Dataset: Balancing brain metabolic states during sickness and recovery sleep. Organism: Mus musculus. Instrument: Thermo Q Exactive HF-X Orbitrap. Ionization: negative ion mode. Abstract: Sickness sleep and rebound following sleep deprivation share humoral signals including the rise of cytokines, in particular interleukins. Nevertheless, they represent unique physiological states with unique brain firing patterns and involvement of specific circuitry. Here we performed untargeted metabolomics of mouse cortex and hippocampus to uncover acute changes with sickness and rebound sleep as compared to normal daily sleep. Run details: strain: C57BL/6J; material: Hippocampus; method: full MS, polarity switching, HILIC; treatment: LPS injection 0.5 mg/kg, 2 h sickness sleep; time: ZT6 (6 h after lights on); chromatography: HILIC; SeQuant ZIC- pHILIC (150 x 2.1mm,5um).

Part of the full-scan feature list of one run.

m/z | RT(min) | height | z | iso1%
174.9750 | 16.92 | 8.8e5 | - | -
174.9528 | 16.92 | 8.7e5 | - | -
94.9805 | 16.95 | 4.6e6 | - | -
372.9023 | 16.95 | 3.4e6 | - | -
112.0515 | 16.95 | 2.8e6 | - | -
100.9855 | 16.95 | 7.3e5 | - | -
85.0294 | 16.95 | 6.8e5 | - | -
138.0195 | 16.97 | 3.8e6 | - | -
219.1752 | 16.97 | 3.3e6 | - | -
87.0451 | 16.97 | 3.1e6 | - | -
134.0471 | 16.97 | 1.4e6 | - | -
191.0196 | 16.97 | 5.0e5 | - | -
89.0243 | 16.99 | 1.1e6 | - | -
73.0294 | 17.03 | 2.1e6 | - | -
171.1390 | 17.05 | 1.4e6 | - | -
274.8819 | 17.07 | 4.9e6 | - | -
129.0920 | 17.07 | 2.3e6 | - | -
89.0243 | 17.07 | 1.3e6 | - | -
174.9609 | 17.07 | 1.0e6 | - | -
174.9752 | 17.07 | 8.2e5 | - | -
93.0012 | 17.07 | 7.8e5 | - | -
94.9929 | 17.07 | 3.3e5 | - | -
93.0345 | 17.08 | 4.2e6 | - | -
121.0294 | 17.08 | 4.1e6 | - | -
96.9695 | 17.08 | 2.0e6 | - | -
151.0399 | 17.08 | 1.0e6 | - | -
238.8916 | 17.08 | 7.0e5 | - | -
724.8324 | 17.08 | 5.2e5 | - | -
219.1753 | 17.12 | 3.1e6 | - | -
129.0921 | 17.12 | 1.9e6 | - | -
84.0090 | 17.12 | 1.6e6 | - | -
176.9606 | 17.14 | 1.5e6 | - | -
166.9936 | 17.14 | 1.3e6 | - | -
214.9365 | 17.14 | 9.9e5 | - | -
196.9385 | 17.16 | 4.4e6 | - | -
143.1076 | 17.18 | 3.1e6 | - | -
73.0294 | 17.18 | 2.3e6 | - | -
174.9745 | 17.18 | 8.4e5 | - | -
275.8817 | 17.18 | 5.4e5 | - | -
138.0195 | 17.20 | 3.7e6 | - | -
87.0450 | 17.23 | 3.2e6 | - | -
94.9902 | 17.23 | 2.5e6 | - | -
548.8665 | 17.25 | 2.4e6 | - | -
166.9936 | 17.25 | 1.4e6 | - | -
174.9746 | 17.27 | 8.7e5 | - | -
96.9695 | 17.29 | 2.1e6 | - | -
176.9358 | 17.29 | 3.8e5 | - | -
94.9806 | 17.31 | 4.3e6 | - | -
174.9387 | 17.31 | 7.5e5 | - | -
84.0090 | 17.33 | 1.5e6 | - | -
212.9125 | 17.35 | 1.6e6 | - | -
85.0294 | 17.35 | 6.9e5 | - | -
115.0399 | 17.37 | 7.8e5 | - | -
138.0195 | 17.40 | 3.7e6 | - | -
174.9524 | 17.40 | 8.8e5 | - | -
115.0763 | 17.42 | 4.8e6 | - | -
219.1753 | 17.42 | 3.3e6 | - | -
112.0515 | 17.42 | 2.6e6 | - | -
171.1390 | 17.42 | 1.5e6 | - | -
151.0399 | 17.42 | 1.2e6 | - | -
78.9590 | 17.44 | 3.3e6 | - | -
134.0471 | 17.44 | 1.3e6 | - | -
115.0399 | 17.44 | 8.6e5 | - | -
91.0220 | 17.48 | 4.7e6 | - | -
174.9373 | 17.48 | 8.4e5 | - | -
121.0294 | 17.52 | 4.1e6 | - | -
128.0352 | 17.54 | 4.8e6 | - | -
143.1076 | 17.54 | 3.1e6 | - | -
176.9606 | 17.54 | 1.6e6 | - | -
175.9598 | 17.54 | 1.4e6 | - | -
174.9523 | 17.54 | 9.1e5 | - | -
94.9805 | 17.55 | 4.6e6 | - | -
101.0607 | 17.57 | 4.2e6 | - | -
156.9438 | 17.57 | 4.8e5 | - | -
138.0195 | 17.59 | 3.7e6 | - | -
196.9384 | 17.59 | 3.6e6 | - | -
219.1752 | 17.59 | 3.2e6 | - | -
73.0294 | 17.59 | 2.4e6 | - | -
212.9124 | 17.59 | 1.2e6 | - | -
214.9365 | 17.59 | 1.1e6 | - | -
151.0399 | 17.59 | 1.1e6 | - | -
78.9590 | 17.61 | 3.2e6 | - | -
112.0515 | 17.61 | 2.8e6 | - | -
85.0294 | 17.63 | 7.6e5 | - | -
94.9929 | 17.63 | 4.4e5 | - | -
121.0293 | 17.65 | 4.1e6 | - | -
73.0294 | 17.65 | 2.2e6 | - | -
174.9522 | 17.65 | 9.3e5 | - | -
89.0243 | 17.67 | 1.2e6 | - | -
128.0352 | 17.69 | 4.9e6 | - | -
129.0920 | 17.70 | 2.4e6 | - | -
143.1075 | 17.72 | 3.2e6 | - | -
171.1390 | 17.72 | 1.5e6 | - | -
220.1467 | 17.74 | 4.2e5 | - | -
157.1232 | 17.76 | 4.0e6 | - | -
94.9902 | 17.76 | 2.4e6 | - | -
174.9519 | 17.76 | 9.3e5 | - | -
179.0559 | 17.84 | 9.0e5 | - | -
174.9379 | 17.84 | 9.0e5 | - | -
219.1752 | 17.85 | 3.2e6 | - | -
